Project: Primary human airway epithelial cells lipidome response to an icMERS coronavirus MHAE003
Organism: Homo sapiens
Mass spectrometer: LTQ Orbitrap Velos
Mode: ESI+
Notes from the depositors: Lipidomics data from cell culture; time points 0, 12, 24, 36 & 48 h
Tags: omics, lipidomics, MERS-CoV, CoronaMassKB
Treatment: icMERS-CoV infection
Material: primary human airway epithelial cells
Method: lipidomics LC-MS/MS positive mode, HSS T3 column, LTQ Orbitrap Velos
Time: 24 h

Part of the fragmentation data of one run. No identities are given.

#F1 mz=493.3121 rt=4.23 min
239.237; 100.0
461.416; 29.5
419.457; 16.2
464.553; 10.9
417.351; 8.1
277.266; 6.9
213.192; 5.7
459.516; 5.6
345.308; 4.7
405.408; 4.2
287.313; 4.2
255.312; 3.9
433.433; 3.8
195.244; 3.4
445.477; 3.4
476.562; 3.2
387.446; 3.2
435.488; 2.9

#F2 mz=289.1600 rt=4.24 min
123.080; 100.0
229.120; 91.1
106.917; 79.0
91.054; 64.3
242.019; 59.6
111.979; 55.8

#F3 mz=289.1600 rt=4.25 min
272.285; 100.0
271.253; 67.3
243.227; 19.2
138.178; 14.3
254.286; 12.9
253.280; 12.7
259.315; 11.2
215.162; 9.9
232.219; 9.1
244.269; 7.9
225.069; 6.7
149.024; 5.9
255.173; 5.2
247.947; 4.7
231.213; 4.4
147.088; 4.3
214.155; 4.2
269.701; 3.9

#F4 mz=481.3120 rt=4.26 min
472.936; 100.0
463.427; 73.2
405.311; 69.5
369.352; 62.8
387.262; 43.6
239.193; 40.9
265.203; 32.4
423.378; 31.4
156.944; 26.8
421.497; 16.6
368.711; 15.0
353.410; 13.6
462.465; 13.5
407.410; 13.3
464.480; 13.1
449.434; 12.7
123.017; 11.9
181.171; 10.0

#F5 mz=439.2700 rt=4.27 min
421.364; 100.0
375.290; 87.1
381.398; 57.6
239.176; 54.7
379.441; 48.6
409.369; 36.4
407.416; 32.3
223.171; 31.7
363.396; 31.7
307.362; 29.2
395.366; 26.1
383.336; 20.0
267.184; 18.0
351.358; 14.2
221.242; 13.9
422.375; 13.7
403.494; 13.7
339.380; 13.4

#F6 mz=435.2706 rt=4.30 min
417.421; 100.0
403.394; 38.5
187.185; 31.6
361.282; 27.0
426.724; 22.2
229.249; 17.7
329.341; 17.0
372.397; 16.6
323.039; 16.1
399.315; 14.2
169.183; 13.4
390.441; 13.3
387.420; 13.2
375.292; 12.2
401.487; 12.1
347.380; 12.1
418.417; 11.8
416.779; 11.1

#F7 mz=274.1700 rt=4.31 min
239.127; 100.0
193.122; 61.4
274.169; 55.8
221.117; 54.8
211.133; 51.1
113.060; 44.1
111.080; 30.9
257.138; 28.4
169.122; 17.3
101.060; 16.8
111.044; 15.9
183.137; 9.2
175.112; 8.2
109.065; 7.1
203.107; 7.1
147.117; 5.1
165.127; 4.1

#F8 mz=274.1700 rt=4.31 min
257.162; 100.0
239.186; 19.0
257.993; 5.0

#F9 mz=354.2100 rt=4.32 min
336.393; 100.0
309.351; 74.9
337.385; 46.2
133.159; 37.9
221.188; 35.7
291.348; 26.4
319.379; 22.1
279.329; 19.2
222.208; 17.2
280.308; 13.6
253.236; 13.2
296.339; 12.0
220.063; 10.7
184.057; 9.2
327.388; 8.2
89.108; 7.9
123.077; 7.7
138.181; 7.6

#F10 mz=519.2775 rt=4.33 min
445.370; 100.0
387.347; 70.0
313.246; 59.1
255.193; 52.9
253.211; 51.6
195.138; 48.9
327.296; 42.8
459.446; 28.4
311.240; 22.2
181.131; 19.7
267.235; 17.3
371.308; 17.0
239.180; 15.9
237.214; 15.5
487.361; 14.8
501.455; 13.8
427.412; 10.9
295.237; 10.9

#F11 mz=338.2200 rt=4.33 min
140.143; 100.0
254.110; 77.3
280.158; 66.1
320.272; 52.5
320.180; 45.6
298.784; 39.1
181.080; 37.9
321.311; 37.6
170.172; 35.3

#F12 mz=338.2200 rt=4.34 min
320.241; 100.0
321.266; 89.8
115.101; 51.5
123.053; 45.7
293.342; 30.8
303.272; 28.0
306.262; 25.2
97.039; 20.4
280.217; 19.9
205.239; 14.4
250.259; 14.2
278.293; 14.0
264.263; 13.4
206.159; 12.7
140.054; 12.0
281.325; 11.9
292.364; 10.8
145.040; 10.7

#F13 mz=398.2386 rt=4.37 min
363.316; 100.0
380.400; 82.8
353.335; 24.1
362.690; 18.3
295.305; 16.9
267.247; 12.9
177.177; 11.3
324.330; 8.3
366.407; 7.1
323.392; 6.3
340.415; 6.3
389.812; 6.3
325.380; 6.2
195.087; 5.4
239.251; 5.0
183.176; 5.0
266.315; 4.9
139.076; 4.8

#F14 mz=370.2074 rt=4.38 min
353.332; 100.0
265.235; 19.8
177.169; 16.9
133.112; 6.9
221.224; 5.9
89.083; 5.5
354.096; 3.7

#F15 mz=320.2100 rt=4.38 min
285.348; 100.0
275.345; 65.7
113.048; 64.6
139.169; 55.2
140.167; 29.4
301.163; 26.2
250.251; 24.1
260.231; 24.1
169.089; 20.1
261.287; 19.6
155.024; 19.0
245.307; 17.7
211.177; 16.0
264.246; 13.3
109.126; 11.5
262.307; 10.9
132.841; 10.1
203.012; 9.8

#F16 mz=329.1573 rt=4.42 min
255.221; 100.0
197.184; 31.7
137.088; 30.0
183.152; 26.2
195.200; 21.8
181.178; 20.0
123.110; 12.4
239.133; 9.4
138.102; 5.9
297.287; 5.0
256.094; 4.9
269.311; 4.5
211.239; 3.1
165.186; 3.0
125.088; 2.7
80.085; 2.2

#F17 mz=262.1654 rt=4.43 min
217.185; 100.0
245.206; 47.0
227.076; 42.3
244.279; 21.1
127.058; 9.5
97.134; 6.6
109.140; 6.4
99.078; 5.4
185.199; 5.0
139.073; 4.8
218.067; 4.6
113.106; 4.1
137.159; 3.3
101.061; 2.8
243.267; 2.7
95.134; 2.6
131.159; 2.3

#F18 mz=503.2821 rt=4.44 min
503.284; 100.0
311.183; 44.0
253.141; 40.6
195.099; 34.1
371.204; 27.7
133.086; 27.5
429.245; 26.7
181.083; 19.2
239.126; 15.8
369.225; 11.6
297.167; 11.5
197.115; 8.7
255.120; 8.4
139.073; 7.6
313.162; 6.9
137.057; 6.5
179.104; 6.1
209.114; 5.6

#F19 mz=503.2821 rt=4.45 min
485.384; 100.0
429.372; 97.7
311.277; 84.2
253.225; 73.6
371.287; 64.6
195.124; 58.0
486.402; 35.6
369.310; 33.4
397.341; 25.8
309.204; 23.7
239.194; 19.3
133.055; 19.3
353.264; 18.6
177.118; 18.5
494.994; 17.2
297.257; 17.0
181.119; 16.5
221.079; 15.8

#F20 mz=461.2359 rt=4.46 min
255.120; 100.0
461.234; 99.9
195.099; 47.6
269.135; 35.8
181.083; 35.6
329.157; 29.0
387.202; 24.5
123.042; 24.0
137.057; 22.9
313.162; 19.5
183.062; 17.4
197.078; 14.6
253.141; 14.6
401.250; 12.9
237.146; 10.9
209.114; 8.0
138.065; 6.0
239.125; 6.0

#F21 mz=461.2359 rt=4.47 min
255.230; 100.0
387.352; 97.7
329.301; 57.8
195.177; 42.5
269.220; 41.3
401.402; 29.2
313.298; 25.4
181.165; 19.8
237.230; 17.5
253.296; 14.7
429.431; 13.8
137.096; 11.7
443.436; 11.3
209.186; 10.3
197.125; 10.2
369.399; 9.7
327.249; 8.6
123.071; 7.7

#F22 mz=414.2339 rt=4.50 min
397.327; 100.0
309.270; 19.1
221.153; 17.0
133.057; 11.9
396.451; 8.0
177.118; 7.3
353.301; 6.3
265.275; 5.5
281.274; 5.0
325.232; 3.7
398.110; 3.3
395.424; 2.9
339.275; 2.7
381.377; 2.6
89.050; 2.4

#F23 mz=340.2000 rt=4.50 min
250.179; 100.0
140.106; 97.9
140.143; 81.3
97.065; 79.6
95.086; 62.7
98.096; 57.9
109.101; 56.0
123.117; 53.0
99.091; 49.1
267.170; 48.1
238.101; 47.6
137.096; 41.2
121.101; 39.1
306.709; 36.0
107.043; 34.4
209.904; 33.0

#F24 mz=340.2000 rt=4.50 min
322.337; 100.0
295.366; 41.7
323.326; 25.8
304.247; 17.1
294.344; 13.9
99.060; 10.9
325.323; 8.4
305.243; 7.6
228.203; 7.1
263.071; 6.1
137.055; 6.0
251.090; 5.6
254.248; 5.5
312.388; 5.4
277.333; 5.1
211.203; 4.9
123.878; 4.6
210.177; 4.1

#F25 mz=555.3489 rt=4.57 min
479.392; 100.0
461.377; 71.1
537.487; 67.6
497.491; 43.4
495.394; 34.9
443.315; 32.1
123.097; 30.6
181.188; 24.3
481.511; 23.7
215.159; 22.0
409.382; 18.6
538.501; 17.5
423.344; 17.4
523.592; 15.9
213.218; 15.1
425.465; 15.0
365.316; 15.0
427.492; 13.4

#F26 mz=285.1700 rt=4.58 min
267.321; 100.0
253.313; 37.6
183.234; 30.4
197.189; 14.6
225.251; 13.9
268.276; 10.6
249.221; 8.4
111.145; 7.6
229.258; 7.5
257.229; 7.4
184.079; 7.2
211.196; 6.8
137.078; 6.4
195.897; 5.6
243.268; 5.4
185.126; 5.4
140.165; 4.8
207.219; 4.6

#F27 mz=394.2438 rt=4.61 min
377.287; 100.0
376.352; 32.7
209.181; 17.8
313.162; 12.9
123.087; 12.5
359.367; 11.6
331.268; 10.1
349.327; 7.8
113.140; 7.7
266.333; 7.5
362.426; 7.1
289.218; 6.7
111.132; 4.8
153.147; 4.6
295.313; 4.4
306.331; 3.5
341.201; 3.5
364.356; 3.3

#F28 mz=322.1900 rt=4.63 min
138.155; 100.0
185.199; 36.1
277.326; 26.9
175.131; 16.7
220.241; 14.2
113.110; 11.9
172.166; 11.4
187.111; 10.1
157.207; 9.9
206.223; 9.6
248.213; 9.1
169.027; 9.1
218.265; 9.0
291.731; 8.9
148.036; 8.5
73.038; 7.3
210.194; 6.0
124.134; 6.0

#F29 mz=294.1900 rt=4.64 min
276.260; 100.0
277.291; 32.2
236.238; 16.5
266.264; 15.2
249.226; 12.9
138.180; 11.7
246.286; 11.5
234.222; 10.3
203.240; 9.7
206.261; 9.0
127.930; 9.0
202.178; 7.5
190.151; 6.6
194.006; 6.1
252.224; 5.8
279.263; 5.0
130.065; 3.8
135.012; 3.7

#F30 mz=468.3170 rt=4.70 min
405.389; 100.0
450.451; 74.7
423.513; 57.5
387.352; 51.5
404.695; 23.4
451.453; 22.7
353.394; 19.2
410.457; 17.0
215.213; 15.8
394.409; 15.1
422.752; 15.1
436.484; 12.4
371.417; 10.7
369.411; 9.5
408.453; 9.0
380.410; 8.8
157.138; 8.3
411.367; 8.1

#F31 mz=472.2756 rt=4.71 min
403.389; 100.0
454.444; 100.0
453.482; 32.9
455.385; 28.6
412.444; 19.8
398.417; 19.6
384.427; 18.7
402.696; 17.1
383.470; 14.6
345.373; 14.3
437.372; 14.3
440.432; 14.0
123.091; 13.8
340.391; 13.3
339.340; 12.2
385.380; 11.9
397.429; 11.5
269.273; 9.8

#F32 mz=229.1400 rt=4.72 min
211.210; 100.0
183.192; 52.3
169.174; 29.8
212.178; 25.9
193.199; 24.6
171.185; 9.5
199.054; 5.7
141.171; 4.1
172.942; 3.3
181.212; 2.7
197.190; 2.5
126.142; 2.4
82.085; 2.4

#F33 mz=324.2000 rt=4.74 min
306.278; 100.0
166.038; 12.5
278.956; 10.2
185.117; 7.9
177.206; 7.7
308.154; 6.4
169.203; 5.0
112.072; 4.8
195.222; 4.6
210.043; 4.2
91.094; 3.8
183.825; 3.8
141.171; 3.6
97.078; 2.7
277.936; 2.6

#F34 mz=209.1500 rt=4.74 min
209.151; 100.0
139.073; 59.2
191.107; 3.7
127.073; 3.7
163.112; 2.9
167.106; 2.8
135.080; 2.6
135.117; 2.6
149.096; 2.5
191.143; 2.3
151.075; 2.2
180.124; 2.2
113.060; 2.1

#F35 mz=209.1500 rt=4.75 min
139.103; 100.0
191.218; 61.5
167.181; 12.9
163.213; 8.0
139.821; 6.0
113.102; 5.6
173.208; 2.6
123.131; 2.5
177.219; 2.3
153.164; 2.2
121.151; 2.2

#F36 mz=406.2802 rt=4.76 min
343.193; 100.0
325.230; 77.8
309.264; 61.7
388.327; 38.2
389.315; 18.5
304.239; 17.5
225.128; 17.4
167.094; 15.5
123.069; 12.7
291.263; 11.5
157.077; 11.4
155.201; 10.7
207.169; 8.6
251.178; 7.9
171.155; 7.8
247.233; 7.2
361.327; 7.1
371.263; 6.5

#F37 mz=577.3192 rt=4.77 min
503.423; 100.0
445.342; 68.0
253.214; 54.7
311.266; 52.2
371.306; 47.6
385.327; 43.2
313.225; 36.7
255.181; 30.5
325.281; 29.5
195.139; 24.8
369.314; 20.6
517.473; 19.8
239.197; 19.2
429.364; 18.5
181.089; 16.7
443.391; 15.8
545.441; 14.9
485.431; 12.7

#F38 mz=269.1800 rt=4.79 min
251.260; 100.0
212.259; 59.9
233.242; 24.2
209.226; 16.2
223.269; 15.6
211.226; 10.2
169.186; 10.1
123.165; 10.1
237.295; 7.9
213.155; 7.6
195.235; 7.5
165.120; 6.1
181.235; 4.8
193.221; 4.4
109.132; 4.3
252.255; 4.0
191.242; 4.0
153.193; 3.0

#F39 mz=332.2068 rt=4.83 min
315.320; 100.0
269.256; 96.2
287.250; 45.0
297.272; 22.5
229.255; 16.2
211.210; 12.1
227.169; 8.4
131.054; 6.1
255.213; 5.0
187.140; 4.1
167.196; 4.0
269.889; 3.7
171.184; 3.6
296.280; 3.3
274.293; 3.2
203.259; 3.1
204.089; 3.0
300.350; 2.9

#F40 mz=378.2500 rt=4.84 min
360.365; 100.0
315.286; 62.2
343.364; 49.7
361.344; 44.7
333.333; 43.8
157.167; 21.8
141.148; 16.9
111.144; 16.7
183.001; 16.4
243.248; 15.5
346.321; 14.9
127.139; 14.1
185.223; 14.0
318.382; 13.5
155.125; 13.4
167.174; 13.1
165.165; 11.4
281.342; 9.8

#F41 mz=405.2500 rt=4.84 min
387.392; 100.0
388.475; 26.5
331.394; 23.2
347.387; 18.0
360.430; 13.8
370.442; 13.0
369.383; 11.5
273.273; 9.4
157.045; 9.0
341.229; 7.9
302.249; 7.4
213.270; 7.0
233.267; 5.7
324.392; 5.6
123.120; 5.4
358.159; 5.1
280.978; 5.0
214.090; 4.8

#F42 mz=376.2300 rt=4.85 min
313.373; 100.0
341.236; 69.1
331.305; 63.9
358.303; 59.9
295.331; 48.3
359.334; 40.2
123.157; 40.2
255.243; 34.5
155.199; 28.6
137.167; 27.2
156.983; 25.5
279.306; 22.6
181.207; 18.1
141.078; 18.0
215.241; 16.3
139.164; 14.2
153.182; 11.4
177.218; 10.4

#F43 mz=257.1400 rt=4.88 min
239.215; 100.0
197.215; 87.0
201.228; 46.4
240.250; 37.4
99.107; 36.3
169.180; 23.9
155.175; 17.6
123.131; 14.0
167.141; 13.3
211.161; 13.1
140.148; 11.8
138.146; 11.1
210.213; 11.0
130.066; 10.6
139.150; 9.8
238.251; 9.0
199.181; 9.0
116.133; 8.7

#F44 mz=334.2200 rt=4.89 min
317.227; 100.0
271.113; 88.4
316.247; 78.2
289.303; 48.3
299.336; 47.5
169.124; 42.1
204.163; 22.9
123.125; 22.8
215.152; 20.4
115.111; 20.3
113.040; 15.6
243.193; 13.6
153.137; 12.9
229.262; 12.3
171.095; 12.0
99.109; 11.8
131.029; 10.5
157.150; 9.8

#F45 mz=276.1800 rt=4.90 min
259.284; 100.0
260.067; 2.9
130.966; 2.9

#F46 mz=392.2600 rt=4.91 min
329.244; 100.0
374.345; 68.9
311.295; 46.0
375.322; 30.2
123.093; 29.8
295.279; 27.3
357.254; 24.8
99.084; 21.9
113.094; 17.9
111.041; 16.5
347.317; 15.3
318.351; 14.9
171.137; 13.7
141.175; 13.3
139.141; 11.2
115.137; 10.5
153.151; 10.1
157.134; 9.9

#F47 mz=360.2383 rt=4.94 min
343.268; 100.0
298.227; 93.8
316.292; 72.1
344.267; 42.5
329.353; 30.8
213.141; 20.9
297.171; 19.8
287.241; 18.9
269.224; 16.8
258.238; 15.6
183.233; 15.6
255.290; 15.3
139.132; 13.4
259.311; 12.6
240.252; 12.5
325.351; 11.8
125.109; 10.8
211.185; 10.1

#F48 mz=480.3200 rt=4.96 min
417.201; 100.0
462.397; 73.5
365.449; 54.9
399.353; 49.4
463.343; 39.3
339.287; 26.3
435.333; 25.9
445.212; 23.8
123.151; 20.5
383.292; 19.0
422.492; 18.3
127.097; 17.3
461.553; 15.3
167.173; 14.9
113.114; 14.3
155.159; 14.2
429.432; 13.2
169.199; 12.0

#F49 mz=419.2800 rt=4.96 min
401.376; 100.0
356.362; 58.3
374.413; 43.6
345.396; 37.1
255.283; 34.5
269.335; 34.1
287.322; 32.1
338.404; 31.1
387.342; 30.4
271.234; 26.6
211.269; 25.9
389.399; 24.8
327.393; 24.0
157.039; 19.7
127.120; 16.7
385.376; 16.1
329.389; 15.9
313.384; 14.5

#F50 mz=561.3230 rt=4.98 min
487.438; 100.0
369.352; 92.3
311.276; 79.6
253.208; 55.4
427.400; 53.2
429.365; 52.3
441.419; 35.8
195.126; 23.2
255.207; 17.4
297.279; 17.2
501.505; 16.8
423.417; 16.1
239.192; 15.2
355.314; 14.7
543.489; 13.7
383.342; 11.4
313.288; 11.1
371.316; 10.9

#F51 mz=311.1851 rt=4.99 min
293.274; 100.0
253.202; 31.6
255.232; 21.2
237.100; 14.4
140.113; 11.7
275.255; 11.1
251.251; 9.5
294.347; 8.3
292.358; 6.8
123.130; 6.7
223.178; 4.8
195.180; 4.7
279.299; 4.4
153.146; 4.2
155.152; 4.0
151.199; 3.6
254.275; 3.4
235.222; 3.4

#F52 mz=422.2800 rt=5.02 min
404.430; 100.0
359.391; 43.7
325.312; 37.8
113.125; 25.2
348.387; 20.6
123.143; 19.1
127.065; 13.6
125.108; 13.3
405.400; 12.1
153.190; 11.4
341.322; 10.2
101.111; 8.7
358.756; 8.4
141.026; 8.4
364.445; 7.6
171.223; 7.3
387.410; 5.2
137.147; 4.9

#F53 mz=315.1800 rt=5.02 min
163.073; 100.0
239.125; 40.6
177.088; 13.8
207.099; 12.3
209.114; 9.1
187.075; 2.1

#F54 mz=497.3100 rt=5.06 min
195.099; 100.0
239.125; 58.9
163.073; 31.7
165.088; 28.0
365.194; 13.9
207.099; 13.2
437.250; 12.3
423.234; 10.1
271.151; 6.8
151.072; 6.7
123.081; 5.8
267.120; 4.8
193.082; 4.8
99.044; 4.5
283.151; 4.4
140.144; 4.3
209.114; 4.3
440.207; 3.7

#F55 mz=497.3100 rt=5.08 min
439.398; 100.0
421.488; 91.8
271.214; 83.4
465.499; 82.8
437.384; 66.7
479.435; 63.7
239.220; 50.0
195.149; 48.4
365.434; 34.8
423.493; 32.8
409.472; 23.3
315.311; 23.2
253.053; 17.1
438.723; 16.3
433.482; 15.6
123.146; 15.6
215.252; 15.2
420.802; 15.1

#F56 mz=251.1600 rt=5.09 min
233.215; 100.0
123.094; 62.3
215.175; 26.5
209.184; 20.8
191.184; 20.3
193.149; 15.1
205.207; 11.1
187.176; 11.0
175.131; 9.9
195.141; 7.7
151.163; 5.1
234.290; 4.5
113.055; 4.2
159.181; 4.2
223.249; 3.9
177.187; 3.6
194.187; 3.5
163.150; 3.2

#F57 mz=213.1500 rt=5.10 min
195.188; 100.0
167.180; 32.7
153.125; 32.5
155.156; 18.0
168.207; 17.8
139.112; 11.8
196.104; 10.5
157.100; 10.3
177.176; 9.9
138.156; 9.6
169.211; 5.2
181.162; 5.2
123.154; 4.6
149.173; 4.2
97.125; 4.1
153.896; 4.1
143.180; 3.1
109.123; 2.6

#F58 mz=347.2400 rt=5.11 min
329.406; 100.0
301.220; 47.8
284.312; 33.3
302.303; 28.1
173.146; 22.9
232.903; 19.7
331.342; 17.1
185.933; 16.3
241.299; 14.7
316.317; 13.1
287.198; 11.4
159.149; 10.4
225.198; 10.2
147.165; 9.9
144.868; 9.5
259.245; 8.1
156.199; 7.9
265.302; 6.7

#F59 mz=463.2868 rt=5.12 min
445.393; 100.0
446.279; 97.9
431.384; 66.4
405.370; 57.8
255.195; 41.7
389.342; 40.6
400.331; 38.1
369.185; 30.4
382.297; 29.4
387.405; 28.2
195.242; 25.9
403.403; 24.6
256.265; 20.7
399.368; 20.3
257.141; 19.8
269.256; 19.3
444.473; 18.8
169.173; 18.5

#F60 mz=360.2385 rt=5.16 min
315.179; 100.0
297.257; 77.1
343.329; 24.6
342.326; 22.4
325.248; 19.3
124.938; 19.0
279.250; 18.4
239.243; 16.1
123.158; 13.9
257.241; 10.7
139.120; 9.1
97.100; 8.7
247.261; 8.2
270.293; 8.1
99.063; 7.1
127.082; 6.8
243.283; 6.6
315.886; 6.3

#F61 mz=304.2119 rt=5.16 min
95.086; 100.0
123.081; 99.6
113.060; 98.8
99.044; 97.7
111.081; 71.0
97.065; 55.9
115.076; 54.3
142.122; 47.9
286.139; 42.2
150.112; 40.0
109.102; 34.6
150.930; 30.8

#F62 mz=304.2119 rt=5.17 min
259.249; 100.0
241.260; 42.0
286.317; 41.6
199.249; 15.5
269.225; 12.2
185.133; 11.1
230.280; 10.3
217.830; 10.0
289.273; 8.0
113.125; 7.9
260.267; 7.7
227.155; 7.5
272.321; 7.3
141.139; 6.8
109.138; 6.8
274.289; 6.5
216.217; 6.4
188.969; 6.1

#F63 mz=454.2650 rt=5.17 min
97.065; 100.0
123.080; 91.5
99.044; 68.8
138.129; 64.2
325.271; 55.9
140.143; 52.5
113.060; 49.4
366.199; 46.8
309.203; 41.2
317.279; 38.9
98.096; 38.2
212.189; 37.5
172.180; 35.9
412.807; 35.7
410.398; 35.5
305.286; 34.1
240.122; 31.5

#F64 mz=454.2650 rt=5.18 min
436.480; 100.0
409.496; 39.0
437.495; 30.1
422.327; 22.4
419.410; 21.0
435.531; 12.7
401.405; 12.1
396.385; 8.5
322.375; 8.2
299.301; 7.4
418.479; 7.2
379.407; 6.9
410.350; 6.7
408.653; 6.6
403.438; 6.2
101.104; 6.2
445.418; 5.8
367.427; 4.9

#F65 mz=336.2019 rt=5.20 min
318.264; 100.0
273.213; 23.4
319.273; 19.6
301.349; 19.3
262.329; 19.2
123.096; 12.8
113.084; 12.7
97.107; 9.2
136.074; 8.9
101.133; 8.0
99.123; 7.9
291.281; 6.8
245.228; 5.7
278.277; 5.1
304.310; 5.0
220.272; 4.5
140.185; 4.4
141.103; 4.3

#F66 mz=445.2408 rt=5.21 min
371.382; 100.0
313.344; 60.4
253.267; 57.9
195.230; 49.3
385.432; 41.5
181.177; 27.3
311.329; 23.2
429.250; 17.2
255.273; 16.9
237.247; 12.9
239.225; 11.3
427.430; 9.8
137.070; 8.0
197.113; 7.9
183.218; 7.7
327.378; 7.0
123.147; 4.7
355.405; 3.8

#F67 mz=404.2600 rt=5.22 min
341.337; 100.0
359.277; 36.1
386.427; 34.9
387.369; 33.1
323.331; 18.2
169.139; 14.8
283.255; 10.7
369.399; 10.2
223.249; 9.6
255.282; 7.1
157.162; 6.4
195.181; 6.4
301.251; 6.1
340.292; 6.0
109.109; 5.2
137.111; 5.2
113.099; 4.6
141.183; 4.6

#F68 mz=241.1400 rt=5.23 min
223.217; 100.0
195.223; 8.9
205.235; 8.1
209.212; 7.7
140.187; 7.4
224.067; 5.5
181.228; 4.1
168.197; 3.3
199.235; 2.5
163.127; 2.3

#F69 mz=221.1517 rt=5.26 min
203.184; 100.0
179.203; 41.5
163.209; 23.4
203.828; 14.6
151.115; 13.5
193.206; 7.2
123.136; 6.9
145.193; 6.3
137.133; 6.0
164.137; 5.8
177.174; 5.4
147.121; 5.1
165.195; 4.3
149.148; 4.0
113.121; 3.3
180.024; 2.5

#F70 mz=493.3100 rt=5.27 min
435.425; 100.0
475.484; 64.6
419.397; 35.2
461.435; 24.1
285.276; 21.6
433.448; 20.5
287.059; 16.9
405.385; 16.5
459.387; 15.7
474.781; 15.0
417.364; 14.4
245.310; 13.2
255.313; 13.2
430.456; 13.0
361.376; 13.0
448.441; 12.5
476.429; 12.4
387.416; 12.4

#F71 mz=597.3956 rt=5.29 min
521.430; 100.0
503.385; 76.8
273.271; 26.8
215.111; 26.2
539.482; 25.6
181.182; 14.8
485.341; 12.5
579.536; 11.9
255.160; 9.3
123.123; 6.8
537.565; 5.2
137.089; 4.6
523.471; 4.6
565.403; 4.4
467.483; 4.3
469.334; 4.1
271.185; 4.1
291.255; 4.0

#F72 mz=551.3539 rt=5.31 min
475.404; 100.0
533.631; 75.6
477.410; 66.9
493.480; 56.0
495.468; 55.6
519.605; 42.7
403.384; 36.1
517.565; 33.9
343.329; 32.0
345.297; 31.0
439.417; 31.0
215.121; 29.7
457.424; 27.9
255.250; 26.3
491.514; 25.4
329.312; 24.5
267.302; 24.0
123.099; 23.2

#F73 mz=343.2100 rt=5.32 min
325.316; 100.0
298.259; 42.3
255.223; 28.7
239.181; 26.6
209.198; 21.6
269.307; 19.9
267.167; 19.9
283.216; 17.8
326.313; 17.1
195.191; 16.0
211.250; 15.3
123.153; 15.1
311.364; 14.7
243.300; 13.3
307.312; 12.3
297.344; 10.8
280.252; 10.0
197.202; 8.8

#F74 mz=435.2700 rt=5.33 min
143.118; 100.0
221.151; 41.6
293.183; 33.6
233.151; 29.6
281.185; 15.0
155.118; 13.5
98.985; 12.5
412.085; 6.0
243.209; 5.4
93.063; 5.2
114.854; 5.1
98.979; 4.9
202.258; 4.9
92.990; 4.8
223.907; 4.6
92.986; 4.0
